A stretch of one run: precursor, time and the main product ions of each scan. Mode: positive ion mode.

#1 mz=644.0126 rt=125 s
- (168.1820 9)
- (187.0055 6)
- (211.1387 13)
- (295.1694 6)
- (330.1721 7)
- (414.0747 16)
- (414.2582 12)
- (445.2002 12)
- (458.3076 20)
- (458.8669 9)
- (538.1051 17)
- (546.2046 22)
- (595.7367 20)
- (644.0126 100)

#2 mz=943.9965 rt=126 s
- (356.0772 6)
- (484.1959 6)
- (686.8850 5)
- (733.9391 8)
- (743.2333 3)
- (781.3200 3)
- (820.2933 4)
- (858.7325 4)
- (941.7796 2)
- (943.9964 100)

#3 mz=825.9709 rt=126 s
- (232.9150 7)
- (243.9046 9)
- (245.8976 11)
- (253.9433 9)
- (263.9048 15)
- (337.9028 16)
- (337.9433 10)
- (357.9477 10)
- (366.9345 8)
- (477.9954 11)
- (559.9306 13)
- (581.9260 16)
- (693.9299 13)
- (825.9745 100)

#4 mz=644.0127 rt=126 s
- (185.1296 19)
- (233.1495 9)
- (249.1438 19)
- (409.3070 7)
- (441.1857 21)
- (457.9696 15)
- (545.1747 13)
- (582.1960 4)
- (609.1994 19)
- (642.4142 18)
- (644.0170 100)

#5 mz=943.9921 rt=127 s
- (180.9684 9)
- (241.1058 6)
- (317.2055 5)
- (341.2354 5)
- (373.1407 5)
- (424.9816 9)
- (427.1052 10)
- (480.4962 7)
- (592.9836 4)
- (602.1064 8)
- (656.0282 5)
- (762.3979 8)
- (922.0228 7)
- (943.9898 100)

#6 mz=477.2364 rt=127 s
- (150.0343 24)
- (151.0557 20)
- (183.1363 28)
- (203.0874 32)
- (229.1207 20)
- (229.1505 100)
- (230.1498 31)
- (249.0909 62)
- (251.0893 33)
- (355.1054 22)
- (377.2169 20)
- (388.0545 21)
- (426.1789 23)
- (477.2347 83)

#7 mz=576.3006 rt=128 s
- (183.1425 13)
- (207.1319 15)
- (217.1218 39)
- (218.1298 16)
- (226.1181 10)
- (235.1161 30)
- (248.1217 19)
- (252.1413 20)
- (266.1238 34)
- (314.1688 100)
- (315.1744 18)
- (363.1723 20)
- (428.2173 12)
- (573.3197 16)

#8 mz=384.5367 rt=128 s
- (102.0510 27)
- (110.0726 52)
- (183.1523 24)
- (208.1029 22)
- (215.1372 99)
- (217.1169 85)
- (235.1199 52)
- (244.1633 23)
- (249.0961 70)
- (266.1219 100)
- (286.1723 24)
- (296.1560 75)
- (314.1677 67)
- (363.1816 36)

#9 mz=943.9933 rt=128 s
- (245.9370 9)
- (247.0741 6)
- (250.8753 7)
- (367.0306 6)
- (403.2774 11)
- (406.2222 7)
- (431.9402 6)
- (508.2491 5)
- (523.9536 6)
- (566.9395 7)
- (687.1522 9)
- (721.9627 8)
- (737.8414 8)
- (943.9885 100)

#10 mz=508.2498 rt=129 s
- (110.0719 21)
- (141.0902 6)
- (201.1336 5)
- (227.1108 32)
- (228.1039 11)
- (260.1691 6)
- (287.9515 6)
- (371.1100 5)
- (391.2025 12)
- (402.1945 5)
- (419.1971 8)
- (437.2402 4)
- (489.2496 5)
- (508.2491 100)

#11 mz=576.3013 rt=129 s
- (207.1161 27)
- (211.0659 22)
- (217.1192 99)
- (218.1129 27)
- (249.1008 37)
- (259.1365 30)
- (266.1199 64)
- (314.1709 100)
- (315.1672 26)
- (339.1974 28)
- (363.1770 29)
- (419.7183 23)
- (500.2352 42)
- (576.2943 38)

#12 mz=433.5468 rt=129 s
- (101.0693 31)
- (110.0738 24)
- (193.1030 30)
- (217.1172 100)
- (218.1158 26)
- (235.1284 41)
- (285.0789 36)
- (285.1074 36)
- (296.1625 38)
- (314.1709 66)
- (363.1769 43)
- (388.1622 39)
- (413.1630 36)
- (417.2245 26)

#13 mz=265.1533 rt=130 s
- (116.0729 21)
- (166.0792 12)
- (184.1037 8)
- (195.9604 9)
- (213.9725 11)
- (263.1280 15)
- (265.1504 100)

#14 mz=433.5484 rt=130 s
- (199.1051 40)
- (217.1174 100)
- (219.1168 23)
- (221.1033 57)
- (233.1015 24)
- (234.1302 24)
- (285.1089 30)
- (314.1307 27)
- (314.1722 41)
- (322.1740 21)
- (332.1317 28)
- (357.1737 22)
- (363.1795 21)
- (413.1602 21)

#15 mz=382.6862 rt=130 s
- (110.0688 24)
- (147.1142 23)
- (167.0754 23)
- (195.0791 17)
- (196.0578 33)
- (215.1376 18)
- (217.1311 30)
- (235.1157 19)
- (244.1635 100)
- (245.1615 15)
- (259.0708 67)
- (272.1368 12)
- (277.0833 20)
- (341.6872 11)

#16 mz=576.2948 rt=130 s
- (148.0403 30)
- (217.1125 50)
- (217.1333 26)
- (218.1215 20)
- (235.1171 42)
- (245.1274 18)
- (250.1015 19)
- (266.1268 51)
- (314.1683 100)
- (328.1448 18)
- (345.1629 25)
- (350.1442 33)
- (428.2017 18)
- (576.2939 28)

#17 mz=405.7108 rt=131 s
- (120.0605 12)
- (129.1044 11)
- (136.0742 100)
- (147.0455 11)
- (181.1056 11)
- (194.1299 23)
- (197.0237 12)
- (222.1113 13)
- (240.1406 15)
- (244.1266 95)
- (276.1038 13)
- (292.1296 20)
- (391.2032 15)
- (405.7121 23)

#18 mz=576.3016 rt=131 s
- (217.1180 96)
- (229.1559 62)
- (251.0929 47)
- (259.0722 61)
- (266.1263 79)
- (286.1682 44)
- (310.1188 44)
- (312.1736 48)
- (314.1706 44)
- (333.1607 48)
- (350.1451 100)
- (351.1396 48)
- (429.2108 48)
- (456.1971 48)

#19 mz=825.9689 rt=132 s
- (232.0402 9)
- (313.2011 12)
- (317.9396 7)
- (358.8797 7)
- (438.1255 10)
- (448.9416 8)
- (449.9203 12)
- (469.9441 11)
- (499.1891 7)
- (563.9321 7)
- (581.9299 9)
- (693.9483 9)
- (764.4465 8)
- (825.9754 100)

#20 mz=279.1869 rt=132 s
- (116.0407 14)
- (116.0705 100)
- (155.1215 15)
- (159.0814 16)
- (167.1322 12)
- (185.1621 17)
- (186.1225 13)
- (194.1257 12)
- (210.1505 13)
- (227.1067 11)
- (229.1531 12)
- (230.1634 15)
- (241.1256 14)
- (244.1216 13)

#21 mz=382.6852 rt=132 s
- (167.0794 27)
- (195.0749 13)
- (196.0622 15)
- (197.1264 16)
- (208.1116 18)
- (215.1377 80)
- (217.1160 16)
- (218.1213 14)
- (244.1671 100)
- (259.0699 14)
- (272.1610 36)
- (286.1757 15)
- (296.1642 18)
- (363.1685 13)

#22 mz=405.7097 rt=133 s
- (129.0931 22)
- (136.0772 100)
- (137.0760 18)
- (147.0764 25)
- (181.0932 31)
- (181.1335 19)
- (240.1337 47)
- (244.1284 51)
- (258.1669 17)
- (314.1916 19)
- (329.0389 18)
- (383.2003 23)
- (403.1525 46)
- (405.7120 54)

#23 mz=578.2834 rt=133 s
- (155.0922 23)
- (182.1042 15)
- (217.1189 17)
- (229.1535 81)
- (235.1102 16)
- (266.1165 21)
- (314.1732 43)
- (332.1338 18)
- (350.1342 32)
- (376.1475 16)
- (376.1881 16)
- (428.2065 16)
- (575.2822 32)
- (578.2841 100)

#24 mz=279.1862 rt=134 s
- (84.0781 5)
- (85.0858 5)
- (116.0692 100)
- (117.0731 9)
- (118.0604 5)
- (120.0804 8)
- (129.1004 24)
- (185.1652 8)
- (197.1650 7)
- (206.8502 5)
- (212.1346 10)
- (213.1207 4)
- (230.1457 28)
- (256.1606 11)

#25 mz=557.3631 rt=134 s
- (217.1107 16)
- (231.0912 23)
- (245.1121 100)
- (246.1205 20)
- (271.1880 22)
- (311.1974 26)
- (330.2150 15)
- (350.9017 18)
- (368.1390 16)
- (369.2525 21)
- (415.3173 21)
- (443.3077 41)
- (554.2686 18)
- (557.3622 59)

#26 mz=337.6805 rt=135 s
- (116.0682 44)
- (136.0840 27)
- (143.1057 21)
- (171.1143 65)
- (198.1296 23)
- (223.1096 22)
- (233.1332 38)
- (234.1241 19)
- (241.1229 19)
- (244.1291 100)
- (261.1535 18)
- (261.1659 21)
- (279.1982 20)
- (303.1510 28)

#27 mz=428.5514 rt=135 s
- (101.0721 18)
- (166.0607 14)
- (183.1490 15)
- (211.1407 16)
- (217.1182 100)
- (248.1145 16)
- (266.1222 33)
- (269.1029 42)
- (296.1557 19)
- (314.1670 88)
- (315.1785 13)
- (363.1765 28)
- (380.1678 17)
- (397.1718 24)

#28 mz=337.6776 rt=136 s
- (100.0731 25)
- (116.0702 36)
- (136.0573 30)
- (143.1197 54)
- (171.1094 42)
- (172.1198 27)
- (173.1315 21)
- (223.1044 21)
- (233.1204 29)
- (244.1273 100)
- (245.1252 24)
- (263.1666 27)
- (301.2119 29)
- (333.1602 25)

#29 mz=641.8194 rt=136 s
- (168.1284 19)
- (217.1124 43)
- (235.1174 60)
- (252.0826 23)
- (253.0875 33)
- (266.1194 43)
- (269.1026 46)
- (300.1463 17)
- (314.1699 100)
- (363.1742 37)
- (391.1698 22)
- (393.1774 19)
- (397.1592 54)
- (398.1634 19)

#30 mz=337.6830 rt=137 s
- (116.0703 90)
- (117.0756 24)
- (120.0783 24)
- (136.0760 35)
- (143.1122 80)
- (171.1099 75)
- (172.1089 17)
- (183.1440 18)
- (223.1151 17)
- (224.1032 17)
- (244.1270 100)
- (245.1260 23)
- (261.1568 18)
- (277.1050 17)

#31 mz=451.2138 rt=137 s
- (110.0703 25)
- (116.0703 31)
- (132.0985 16)
- (140.0560 11)
- (187.1108 11)
- (219.0789 10)
- (267.1724 12)
- (279.1317 100)
- (280.1367 26)
- (361.6874 14)
- (375.7085 12)
- (438.2191 13)
- (449.2373 30)
- (451.2159 17)

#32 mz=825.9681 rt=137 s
- (173.1288 8)
- (234.9594 7)
- (245.8884 9)
- (254.9253 10)
- (261.9140 9)
- (263.9038 7)
- (337.8924 12)
- (428.2105 8)
- (477.9767 7)
- (478.9437 8)
- (581.9365 11)
- (662.2899 9)
- (693.9628 11)
- (825.9657 100)

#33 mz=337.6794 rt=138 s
- (116.0709 43)
- (117.0719 11)
- (136.0748 9)
- (143.1176 51)
- (147.0736 14)
- (171.1116 53)
- (172.1147 12)
- (223.1125 6)
- (233.1259 9)
- (244.1289 100)
- (244.1669 7)
- (245.1283 18)
- (261.1225 19)
- (299.2112 8)

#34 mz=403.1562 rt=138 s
- (147.0783 8)
- (151.0530 11)
- (156.0728 8)
- (175.0318 9)
- (177.0666 11)
- (187.0735 9)
- (211.1413 9)
- (223.1072 12)
- (228.1481 14)
- (244.1263 13)
- (280.1635 10)
- (288.1975 9)
- (401.1387 9)
- (403.1537 100)

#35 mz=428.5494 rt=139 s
- (104.0541 15)
- (120.0687 19)
- (136.0766 17)
- (155.0902 20)
- (166.0897 19)
- (168.1184 16)
- (217.1156 39)
- (241.1006 21)
- (269.0596 17)
- (269.1061 100)
- (291.1546 17)
- (296.1480 18)
- (314.1683 81)
- (397.1590 42)

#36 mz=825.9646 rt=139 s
- (232.9268 12)
- (245.8930 18)
- (245.9325 14)
- (256.9655 12)
- (262.1456 13)
- (268.8734 12)
- (272.9303 13)
- (447.1774 12)
- (470.8974 14)
- (477.0767 12)
- (490.8656 14)
- (533.5936 15)
- (693.9460 17)
- (825.9607 100)

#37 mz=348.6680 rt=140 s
- (143.1118 34)
- (144.1171 44)
- (167.0829 18)
- (171.0805 20)
- (171.1088 100)
- (176.1003 14)
- (183.1458 15)
- (190.0573 22)
- (203.0952 19)
- (208.0044 14)
- (244.1243 22)
- (264.0924 18)
- (268.1234 14)
- (301.1175 17)

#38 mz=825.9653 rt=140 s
- (245.8927 15)
- (247.8873 11)
- (264.8667 10)
- (264.8899 12)
- (393.1899 10)
- (471.8905 10)
- (559.9261 10)
- (563.9285 9)
- (581.9242 10)
- (583.9476 14)
- (621.3024 12)
- (693.9384 22)
- (712.3120 12)
- (825.9599 100)

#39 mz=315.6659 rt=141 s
- (84.0443 54)
- (104.0513 75)
- (120.0780 58)
- (147.0790 33)
- (183.1430 42)
- (184.1192 36)
- (188.0931 32)
- (201.1173 38)
- (229.1457 79)
- (240.1321 40)
- (241.1353 47)
- (244.1268 41)
- (272.1324 100)
- (310.1847 42)

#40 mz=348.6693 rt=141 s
- (110.0657 17)
- (143.1163 100)
- (144.1349 17)
- (190.0896 15)
- (233.1311 13)
- (244.1273 40)
- (245.1214 11)
- (266.1142 27)
- (286.0175 11)
- (290.0868 11)
- (294.1686 13)
- (297.0496 19)
- (301.1111 19)
- (311.2046 14)

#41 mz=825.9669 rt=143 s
- (227.9292 12)
- (247.9258 9)
- (265.8794 9)
- (266.8820 13)
- (315.8971 8)
- (337.0404 14)
- (360.9196 8)
- (454.6908 12)
- (467.2306 9)
- (467.9220 9)
- (471.9241 10)
- (547.1818 8)
- (751.0742 9)
- (825.9620 100)

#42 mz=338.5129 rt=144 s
- (84.0824 12)
- (110.0714 30)
- (129.1001 13)
- (147.1115 11)
- (185.1290 7)
- (186.1357 8)
- (209.1413 10)
- (244.1644 100)
- (245.1265 9)
- (246.1686 7)
- (262.1460 7)
- (304.1570 7)
- (313.1910 9)
- (320.1174 8)

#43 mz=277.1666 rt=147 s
- (84.0439 19)
- (86.0936 36)
- (102.0736 16)
- (130.0485 92)
- (156.0720 30)
- (166.0536 17)
- (169.1310 41)
- (183.1491 54)
- (204.1369 18)
- (211.1452 53)
- (227.1038 56)
- (244.1230 100)
- (249.1091 20)
- (249.1597 33)

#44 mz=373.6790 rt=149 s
- (147.1116 22)
- (167.0801 30)
- (185.0909 36)
- (186.0901 17)
- (195.0768 43)
- (215.0823 15)
- (217.1384 19)
- (233.0976 26)
- (243.0784 45)
- (244.1647 100)
- (245.1245 15)
- (245.1620 16)
- (259.0729 70)
- (264.1384 16)

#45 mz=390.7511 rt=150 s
- (86.0960 12)
- (130.0877 9)
- (147.0728 22)
- (183.0940 10)
- (211.1424 18)
- (226.1590 9)
- (227.0970 18)
- (244.1273 100)
- (245.1296 14)
- (275.1404 9)
- (323.2270 10)
- (341.1685 8)
- (341.2552 13)
- (390.7500 16)

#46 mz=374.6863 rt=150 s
- (102.0555 19)
- (129.0992 14)
- (147.1122 27)
- (167.0812 100)
- (185.0902 22)
- (217.1332 25)
- (226.1537 15)
- (235.0871 14)
- (243.0814 17)
- (244.1259 18)
- (244.1637 89)
- (245.1269 22)
- (245.1676 18)
- (246.1671 15)

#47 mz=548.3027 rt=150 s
- (183.1512 14)
- (211.1375 20)
- (212.1440 6)
- (214.1567 6)
- (233.1181 6)
- (261.1251 25)
- (286.1746 100)
- (287.1725 19)
- (321.9253 6)
- (331.9493 7)
- (376.1823 33)
- (431.2240 7)
- (546.2796 17)
- (548.3011 14)

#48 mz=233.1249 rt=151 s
- (81.0333 11)
- (161.1313 12)
- (173.0730 9)
- (192.1246 4)
- (193.9660 14)
- (215.1130 13)
- (217.1071 12)
- (233.1237 100)

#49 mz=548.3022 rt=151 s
- (133.9678 16)
- (183.1474 20)
- (211.1416 16)
- (233.1279 53)
- (261.1228 57)
- (263.1388 23)
- (268.1646 15)
- (286.1744 100)
- (287.1775 44)
- (376.1860 89)
- (377.1859 16)
- (431.2267 23)
- (546.2905 54)
- (548.3082 23)

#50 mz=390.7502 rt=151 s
- (115.0852 18)
- (130.0528 15)
- (167.0321 19)
- (181.0842 23)
- (181.1319 15)
- (200.1770 15)
- (213.1564 25)
- (214.1507 15)
- (226.1476 15)
- (244.1287 100)
- (245.1307 38)
- (261.1176 19)
- (279.1638 17)
- (381.2827 15)

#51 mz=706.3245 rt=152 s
- (195.1171 23)
- (216.0976 44)
- (245.1176 23)
- (251.1303 48)
- (279.1152 23)
- (301.1472 29)
- (331.1577 31)
- (428.2172 100)
- (429.2029 36)
- (531.2364 21)
- (557.2662 22)
- (623.2819 26)
- (643.9999 24)
- (706.3275 92)

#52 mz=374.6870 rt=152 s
- (147.1138 20)
- (167.0805 45)
- (168.0820 27)
- (185.0928 17)
- (215.0828 25)
- (217.1355 20)
- (218.1346 13)
- (233.0938 33)
- (243.0510 11)
- (243.0773 30)
- (244.1325 12)
- (244.1658 100)
- (245.1274 15)
- (261.0920 26)

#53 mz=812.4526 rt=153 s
- (199.1051 26)
- (217.1194 19)
- (218.1171 22)
- (228.1681 27)
- (233.1232 18)
- (257.1409 24)
- (267.1154 20)
- (312.1895 100)
- (402.2009 23)
- (410.2081 22)
- (528.3088 46)
- (597.3203 33)
- (795.4305 24)
- (812.4474 33)

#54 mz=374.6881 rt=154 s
- (129.1022 10)
- (167.0797 67)
- (168.0822 9)
- (185.0902 38)
- (215.0846 21)
- (217.1322 24)
- (226.1502 9)
- (233.0927 44)
- (243.0821 7)
- (244.1650 100)
- (245.1224 11)
- (245.1652 11)
- (261.0886 9)
- (340.1294 14)

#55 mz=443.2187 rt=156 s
- (110.0702 53)
- (116.0698 100)
- (169.1232 32)
- (173.1222 22)
- (211.1066 20)
- (229.1552 36)
- (230.1374 24)
- (233.1192 63)
- (240.1199 23)
- (251.1364 22)
- (267.1606 25)
- (333.1978 19)
- (420.6964 19)
- (443.2183 45)

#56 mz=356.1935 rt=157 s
- (106.0497 13)
- (120.0818 14)
- (186.0887 15)
- (198.1197 16)
- (211.1431 21)
- (213.1195 14)
- (217.0784 14)
- (244.1371 20)
- (271.1357 42)
- (297.2224 18)
- (303.1041 12)
- (324.1684 21)
- (341.1784 13)
- (356.1906 100)

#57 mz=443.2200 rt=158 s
- (116.0702 53)
- (117.0740 17)
- (183.1140 11)
- (185.1622 23)
- (198.0595 13)
- (211.1450 19)
- (213.1321 15)
- (213.1535 17)
- (233.1202 100)
- (244.1240 17)
- (249.1306 16)
- (255.1077 12)
- (266.1085 16)
- (316.1697 11)

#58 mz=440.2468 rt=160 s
- (116.0709 44)
- (186.1288 14)
- (198.1199 14)
- (200.1398 12)
- (201.1166 12)
- (209.0472 12)
- (215.1374 15)
- (244.1251 100)
- (248.1249 12)
- (341.1796 12)
- (346.1896 13)
- (357.1864 14)
- (361.1934 13)
- (440.2451 27)

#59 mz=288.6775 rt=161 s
- (95.0566 7)
- (110.0707 51)
- (111.0738 6)
- (116.0703 100)
- (117.0722 10)
- (138.0648 5)
- (178.1377 12)
- (206.1215 6)
- (223.1529 46)
- (224.1569 7)
- (228.1750 4)
- (251.1483 84)
- (252.1525 4)
- (287.0966 4)

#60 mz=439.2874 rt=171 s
- (86.0915 27)
- (98.0584 23)
- (171.0679 30)
- (172.0739 26)
- (183.1532 32)
- (200.1386 27)
- (211.1394 37)
- (229.1491 100)
- (261.1139 22)
- (263.1348 24)
- (304.6871 23)
- (319.0848 29)
- (326.2100 73)
- (415.0677 23)

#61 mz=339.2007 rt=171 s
- (116.0700 100)
- (117.0662 9)
- (129.0952 10)
- (167.0992 7)
- (168.0878 9)
- (214.1254 9)
- (217.1301 9)
- (239.1089 17)
- (241.1127 8)
- (251.1514 10)
- (261.1449 9)
- (291.1144 7)
- (298.1396 8)
- (324.2342 18)

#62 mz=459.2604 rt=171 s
- (167.0825 25)
- (169.1304 30)
- (195.1254 21)
- (200.1729 23)
- (229.1497 25)
- (244.1196 33)
- (250.0483 22)
- (263.1346 87)
- (265.1478 22)
- (337.1695 20)
- (360.1994 40)
- (372.2290 34)
- (397.9375 21)
- (459.2663 100)

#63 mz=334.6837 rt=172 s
- (86.0981 6)
- (141.1020 5)
- (167.0793 7)
- (177.1018 4)
- (183.1499 4)
- (184.1069 8)
- (201.1214 100)
- (202.1243 10)
- (212.1031 39)
- (229.1174 22)
- (229.1521 43)
- (230.1565 7)
- (249.1672 6)
- (309.1475 4)

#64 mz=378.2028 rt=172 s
- (86.0953 43)
- (147.0759 36)
- (166.0806 32)
- (173.1355 55)
- (183.1476 60)
- (212.1012 56)
- (229.1517 90)
- (244.1261 92)
- (245.1262 41)
- (261.1638 41)
- (264.1389 30)
- (300.1954 53)
- (355.1634 37)
- (376.2174 100)

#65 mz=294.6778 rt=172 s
- (86.0915 13)
- (116.0484 14)
- (116.0690 100)
- (117.0717 15)
- (122.0685 15)
- (183.1483 12)
- (184.1516 13)
- (211.1408 13)
- (233.1127 13)
- (235.1499 23)
- (236.1588 13)
- (253.0894 13)
- (263.1514 67)
- (264.1552 19)

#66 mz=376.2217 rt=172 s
- (101.0685 33)
- (116.0658 42)
- (180.1046 26)
- (211.1449 25)
- (215.1482 23)
- (229.1527 74)
- (244.1257 85)
- (245.1331 83)
- (257.0659 23)
- (261.0636 25)
- (263.1348 47)
- (264.0984 30)
- (310.1391 28)
- (376.2271 100)

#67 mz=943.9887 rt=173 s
- (147.0574 14)
- (211.1572 14)
- (282.1566 17)
- (307.9838 13)
- (352.9605 15)
- (377.2163 16)
- (466.5153 19)
- (498.2076 15)
- (635.7452 16)
- (657.9526 16)
- (706.2758 14)
- (776.3159 14)
- (822.3174 14)
- (943.9922 100)

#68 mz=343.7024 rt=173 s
- (129.0947 4)
- (142.0984 4)
- (155.0815 3)
- (169.1186 3)
- (186.1365 3)
- (197.0996 5)
- (201.1252 3)
- (214.1277 14)
- (215.1268 3)
- (229.1533 100)
- (230.1539 14)
- (278.1525 8)
- (295.1955 3)
- (311.1793 6)

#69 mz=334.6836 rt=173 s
- (87.0986 19)
- (96.0697 19)
- (140.1387 16)
- (167.0895 20)
- (181.1024 21)
- (201.1226 100)
- (202.1261 24)
- (203.1247 17)
- (212.0943 44)
- (225.0898 23)
- (229.1157 49)
- (229.1546 54)
- (238.1568 20)
- (309.1450 25)

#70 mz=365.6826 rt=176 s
- (84.0811 19)
- (117.0770 15)
- (167.0822 26)
- (170.0635 23)
- (217.1314 59)
- (226.1582 13)
- (229.1612 14)
- (243.0841 23)
- (244.1611 100)
- (245.1279 21)
- (245.1642 15)
- (251.1377 12)
- (320.1517 13)
- (340.1338 19)

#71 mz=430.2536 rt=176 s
- (123.0899 14)
- (132.0974 10)
- (181.0635 9)
- (183.1514 12)
- (216.1270 9)
- (217.1383 17)
- (229.1358 9)
- (245.1382 10)
- (251.1578 9)
- (254.1865 14)
- (261.1200 10)
- (271.0595 100)
- (297.1589 11)
- (428.2708 9)

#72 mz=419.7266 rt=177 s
- (133.0616 4)
- (155.0801 7)
- (183.1485 8)
- (213.0833 5)
- (217.1355 6)
- (218.1335 4)
- (230.1130 100)
- (231.1174 7)
- (240.1744 5)
- (245.1272 6)
- (246.1287 4)
- (252.1361 3)
- (337.2204 15)
- (365.2157 15)

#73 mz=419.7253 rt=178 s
- (133.0568 3)
- (183.1476 6)
- (184.1510 2)
- (213.0834 5)
- (217.1318 7)
- (230.1119 100)
- (231.1124 11)
- (240.1714 3)
- (245.1231 8)
- (252.1297 7)
- (263.1401 2)
- (337.2214 14)
- (365.2141 20)
- (366.2198 5)

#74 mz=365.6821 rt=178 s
- (167.0833 100)
- (179.0768 10)
- (193.1065 13)
- (197.0993 13)
- (215.0844 34)
- (217.0686 10)
- (218.1377 23)
- (228.1458 12)
- (229.1498 25)
- (243.0777 15)
- (244.1626 70)
- (265.1440 13)
- (340.1216 16)
- (350.7198 10)

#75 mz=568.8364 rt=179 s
- (129.1037 8)
- (213.0936 13)
- (214.0928 7)
- (226.1190 9)
- (229.0983 5)
- (229.1507 13)
- (230.1111 100)
- (231.1135 12)
- (242.1406 7)
- (311.2051 6)
- (339.2002 8)
- (405.2221 6)
- (468.2523 12)
- (469.2147 6)

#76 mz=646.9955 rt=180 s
- (120.0782 14)
- (183.1510 18)
- (226.1120 17)
- (235.1156 19)
- (266.1253 29)
- (278.1431 16)
- (314.1409 16)
- (323.1727 27)
- (331.1595 43)
- (363.1775 22)
- (395.2235 15)
- (428.2122 100)
- (429.2195 17)
- (628.2844 16)

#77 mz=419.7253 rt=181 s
- (133.0649 7)
- (156.0892 4)
- (183.1247 7)
- (183.1482 6)
- (213.0831 6)
- (217.1354 16)
- (230.1129 100)
- (231.1143 15)
- (245.1245 7)
- (252.1387 6)
- (337.2172 11)
- (365.2129 12)
- (366.2242 6)
- (399.1949 4)

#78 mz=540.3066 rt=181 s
- (183.1127 5)
- (195.1113 6)
- (200.1383 49)
- (201.1438 5)
- (211.1410 4)
- (215.1376 100)
- (216.1413 11)
- (228.1333 40)
- (230.1071 5)
- (294.1771 4)
- (308.1912 8)
- (316.1867 17)
- (426.2054 4)
- (440.2533 5)

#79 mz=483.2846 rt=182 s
- (98.0586 4)
- (183.1466 18)
- (187.1396 5)
- (195.1156 4)
- (211.1427 21)
- (215.1379 100)
- (216.1332 8)
- (294.1823 4)
- (308.1968 13)
- (312.1861 5)
- (316.1352 5)
- (316.1889 17)
- (391.2229 6)
- (409.2346 5)

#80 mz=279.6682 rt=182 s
- (97.0305 16)
- (120.0782 100)
- (137.0969 19)
- (166.0856 74)
- (169.1326 37)
- (171.1445 57)
- (182.1103 29)
- (183.1247 17)
- (195.1336 16)
- (197.1269 28)
- (199.1429 77)
- (205.0847 17)
- (231.1079 30)
- (263.1371 26)

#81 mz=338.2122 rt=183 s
- (110.0703 12)
- (116.0689 100)
- (129.1040 10)
- (206.1331 10)
- (209.1384 9)
- (215.1367 35)
- (220.1052 8)
- (223.1536 27)
- (231.1057 9)
- (235.1422 10)
- (237.1326 14)
- (251.1504 35)
- (285.0988 10)
- (316.1919 12)

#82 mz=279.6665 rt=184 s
- (120.0793 52)
- (121.0993 16)
- (125.1306 19)
- (166.0884 73)
- (167.0890 37)
- (169.1320 48)
- (170.0674 22)
- (171.1463 100)
- (175.1495 15)
- (183.1322 19)
- (197.1286 33)
- (199.1479 44)
- (200.1339 24)
- (264.1379 32)

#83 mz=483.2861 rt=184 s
- (98.0984 6)
- (167.1167 5)
- (183.1456 19)
- (195.1117 6)
- (211.1421 30)
- (212.1406 8)
- (215.1380 100)
- (216.1412 13)
- (234.1118 6)
- (285.1603 5)
- (308.1985 9)
- (316.1854 13)
- (391.2221 7)
- (409.2446 8)

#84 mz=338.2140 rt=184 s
- (86.1006 29)
- (116.0669 100)
- (166.0580 31)
- (178.1321 47)
- (180.1420 30)
- (197.0833 40)
- (220.1035 87)
- (223.1024 24)
- (223.1579 23)
- (233.1401 31)
- (235.1455 27)
- (237.1331 33)
- (246.1254 24)
- (251.1347 22)

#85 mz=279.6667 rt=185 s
- (86.0886 11)
- (103.0564 25)
- (120.0813 100)
- (155.0775 10)
- (166.0875 82)
- (169.1192 16)
- (171.1081 12)
- (171.1499 49)
- (199.1420 31)
- (202.0846 11)
- (231.1116 13)
- (263.1410 20)
- (264.1477 17)
- (276.1607 11)

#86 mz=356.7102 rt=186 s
- (132.1046 6)
- (166.0961 7)
- (181.0974 10)
- (183.1211 9)
- (216.1311 7)
- (223.1156 9)
- (229.1538 100)
- (230.1595 31)
- (240.1467 29)
- (249.1470 9)
- (272.1646 7)
- (312.0998 7)
- (337.1913 11)
- (338.1459 6)

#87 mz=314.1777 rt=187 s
- (132.1079 28)
- (155.0740 27)
- (183.1401 24)
- (195.1109 21)
- (215.0816 26)
- (217.1275 100)
- (218.1237 16)
- (229.1519 40)
- (245.1251 91)
- (252.1302 44)
- (253.0968 22)
- (302.1334 22)
- (303.1498 43)
- (306.1633 23)

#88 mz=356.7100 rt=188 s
- (117.0755 6)
- (132.0722 7)
- (142.1015 7)
- (180.0759 12)
- (198.1151 7)
- (199.1746 11)
- (209.0183 7)
- (229.1523 100)
- (230.1370 6)
- (231.1488 9)
- (240.1449 31)
- (245.1256 6)
- (251.1513 8)
- (263.0297 7)

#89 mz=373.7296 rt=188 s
- (117.0722 28)
- (136.0656 31)
- (176.1133 32)
- (178.1267 32)
- (185.1610 34)
- (189.1262 56)
- (213.1584 33)
- (232.0629 24)
- (251.1476 100)
- (252.1462 47)
- (286.1791 58)
- (304.0916 24)
- (308.1701 69)
- (336.7163 31)

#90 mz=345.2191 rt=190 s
- (110.0722 22)
- (116.0691 100)
- (136.0741 9)
- (163.0753 7)
- (164.1044 8)
- (166.0620 13)
- (178.1332 11)
- (223.1530 29)
- (229.1521 28)
- (235.1537 8)
- (251.1504 14)
- (258.1111 10)
- (276.1468 8)
- (324.2204 13)

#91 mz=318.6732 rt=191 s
- (116.0694 100)
- (117.0708 14)
- (120.0804 48)
- (136.0771 10)
- (183.1464 8)
- (233.1235 33)
- (233.1645 26)
- (234.1337 16)
- (235.1341 11)
- (244.1295 9)
- (247.1404 10)
- (261.0389 11)
- (261.1258 21)
- (261.1573 25)

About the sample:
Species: Staphylococcus aureus
MS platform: maXis
Run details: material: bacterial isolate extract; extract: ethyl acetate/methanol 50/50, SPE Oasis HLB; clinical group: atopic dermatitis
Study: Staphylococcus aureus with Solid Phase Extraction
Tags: metabolomics, LC-MS
